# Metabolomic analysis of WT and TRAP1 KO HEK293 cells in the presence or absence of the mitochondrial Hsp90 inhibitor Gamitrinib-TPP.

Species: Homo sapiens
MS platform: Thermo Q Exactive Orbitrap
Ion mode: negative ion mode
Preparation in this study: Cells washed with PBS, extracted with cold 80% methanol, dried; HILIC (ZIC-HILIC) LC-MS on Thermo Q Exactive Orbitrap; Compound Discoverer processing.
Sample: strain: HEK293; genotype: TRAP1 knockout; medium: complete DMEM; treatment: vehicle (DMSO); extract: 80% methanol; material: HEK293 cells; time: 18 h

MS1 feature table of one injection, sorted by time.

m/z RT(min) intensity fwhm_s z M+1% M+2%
146.010 13.66 5.3e4 14 - - -
436.802 13.66 5.3e4 14 - - -
339.200 13.66 4.2e4 89 - - -
225.985 13.66 4.1e4 10 - - -
476.933 13.66 3.8e4 8 - - -
131.986 13.66 3.7e4 142 - - -
357.071 13.66 3.5e4 21 - - -
237.902 13.66 3.1e4 25 - - -
244.986 13.66 2.7e4 8 - - -
89.027 13.66 2.6e4 10 - - -
296.870 13.68 2.1e5 23 - - -
256.910 13.68 1.4e5 31 - - -
410.868 13.68 1.4e5 19 - - -
316.877 13.68 1.3e5 26 - - -
163.025 13.68 3.5e4 48 - - -
194.989 13.68 3.5e4 335 - - -
216.013 13.68 3.1e4 53 - - -
636.935 13.68 3.1e4 10 - - -
248.973 13.68 3.1e4 5 - - -
332.891 13.70 2.9e5 26 1 12 -
480.973 13.70 2.5e5 14 1 15 -
350.901 13.70 1.1e5 27 - - -
558.952 13.70 7.5e4 12 - - -
115.023 13.70 4.4e4 362 - - -
136.949 13.70 3.5e4 23 - - -
254.900 13.70 2.9e4 25 - - -
131.091 13.70 2.9e4 26 - - -
356.835 13.70 2.4e4 9 - - -
392.858 13.72 3.1e5 21 1 16 -
272.924 13.72 2.1e5 32 - - -
190.018 13.72 1.9e5 59 - - -
170.997 13.72 9.8e4 142 - - -
358.887 13.72 8.4e4 30 - - -
470.835 13.72 6.6e4 21 - - -
308.978 13.72 6.4e4 16 - - -
669.917 13.72 4.6e4 18 - - -
255.913 13.75 2.0e5 34 - - -
275.089 13.75 1.4e5 14 - - -
742.079 13.75 7.5e4 13 - - -
356.899 13.75 6.8e4 57 - - -
